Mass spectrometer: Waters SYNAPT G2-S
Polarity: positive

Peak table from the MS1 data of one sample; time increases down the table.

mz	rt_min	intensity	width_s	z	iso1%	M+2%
246.862	13.79	7.8e2	36	-	-	-
186.956	13.79	7.7e2	20	-	-	-
396.790	13.79	6.3e2	20	-	-	-
219.930	13.79	5.7e2	24	-	-	-
183.958	13.79	5.3e2	23	-	-	-
149.959	13.79	5.3e2	31	-	-	-
293.854	13.79	3.8e2	36	-	-	-
290.858	13.79	3.7e2	63	-	-	-
425.786	13.79	3.7e2	20	-	-	-
142.930	13.79	3.5e2	59	-	-	-
174.128	13.79	2.8e2	24	-	-	-
174.937	13.79	2.8e2	28	-	-	-
205.415	13.79	2.7e2	43	-	-	-
262.355	13.79	2.5e2	20	-	-	-
248.359	13.79	1.9e2	31	-	-	-
226.966	13.79	1.8e2	28	-	-	-
278.342	13.79	1.7e2	28	-	-	-
196.912	13.87	1.6e3	47	-	-	-
145.929	13.87	1.2e3	36	-	-	-
234.862	13.87	1.1e3	28	-	-	-
222.958	13.87	6.7e2	21	-	-	-
322.888	13.87	6.0e2	23	-	-	-
367.825	13.87	5.9e2	39	-	-	-
192.933	13.87	5.3e2	36	-	-	-
188.938	13.87	5.2e2	39	-	-	-
127.457	13.87	4.9e2	20	-	-	-
238.937	13.87	4.7e2	24	-	-	-
234.941	13.87	4.5e2	43	-	-	-
115.939	13.87	3.8e2	35	-	-	-
260.861	13.87	3.5e2	60	-	-	-
390.816	13.87	3.3e2	32	-	-	-
174.877	13.87	3.2e2	23	-	-	-
176.935	13.87	2.8e2	24	-	-	-
263.903	13.87	2.6e2	28	-	-	-
206.949	13.87	2.6e2	44	-	-	-
409.758	13.87	1.9e2	43	-	-	-
294.892	13.87	1.6e2	35	-	-	-
307.859	13.93	1.4e3	70	-	-	-
276.883	13.93	7.0e2	55	-	-	-
219.897	13.93	6.6e2	35	-	-	-
269.914	13.93	6.4e2	51	-	-	-
177.901	13.93	5.4e2	60	-	-	-
348.887	13.93	5.0e2	21	-	-	-
181.071	13.93	3.9e2	84	-	-	-
325.867	13.93	3.8e2	47	-	-	-
156.994	13.93	2.9e2	31	-	-	-
227.949	13.93	2.6e2	36	-	-	-
355.803	13.93	2.0e2	20	-	-	-
165.921	13.93	2.0e2	71	-	-	-
194.954	13.93	1.8e2	51	-	-	-
128.950	13.93	1.8e2	28	-	-	-
250.954	14.01	5.7e2	67	-	-	-
453.782	14.01	5.3e2	35	-	-	-
131.962	14.01	4.3e2	35	-	-	-
231.890	14.01	4.1e2	39	-	-	-
210.939	14.01	4.1e2	43	-	-	-
367.828	14.01	4.0e2	24	-	-	-
369.828	14.01	2.6e2	32	-	-	-
445.800	14.01	2.5e2	44	-	-	-
209.939	14.06	1.7e3	35	-	-	-
149.907	14.06	7.2e2	47	-	-	-
270.905	14.06	4.7e2	35	-	-	-
385.839	14.06	4.5e2	20	-	-	-
124.976	14.06	4.1e2	55	-	-	-
127.975	14.06	4.0e2	20	-	-	-
263.859	14.06	3.3e2	28	-	-	-
310.936	14.06	2.6e2	40	-	-	-
256.881	14.06	2.5e2	32	-	-	-
312.846	14.06	2.0e2	35	-	-	-
221.163	14.06	1.7e2	47	-	-	-
127.967	14.06	1.4e2	28	-	-	-
347.852	14.06	1.3e2	31	-	-	-
152.922	14.14	4.8e2	44	-	-	-
197.901	14.14	4.7e2	43	-	-	-
166.083	14.14	4.4e2	31	-	-	-
233.877	14.14	2.6e2	59	-	-	-
193.917	14.20	1.1e3	55	-	-	-
177.967	14.20	4.0e2	39	-	-	-
201.953	14.20	3.7e2	24	-	-	-
207.983	14.20	2.4e2	44	-	-	-
329.846	14.20	1.8e2	48	-	-	-
425.828	14.20	1.3e2	23	-	-	-
191.932	14.25	5.8e2	47	-	-	-
414.267	14.25	5.1e2	92	-	-	-
168.917	14.25	3.9e2	31	-	-	-
110.961	14.25	2.3e2	55	-	-	-
285.880	14.33	4.2e2	59	-	-	-
177.921	14.33	1.6e2	55	-	-	-
127.039	14.33	1.5e2	31	-	-	-
327.910	14.33	1.5e2	31	-	-	-
222.960	14.39	4.6e2	42	-	-	-
293.852	14.47	1.9e2	42	-	-	-
399.799	14.47	1.3e2	32	-	-	-
173.960	14.47	1.2e2	32	-	-	-
181.915	14.52	1.2e2	19	-	-	-
153.920	14.60	2.5e2	52	-	-	-
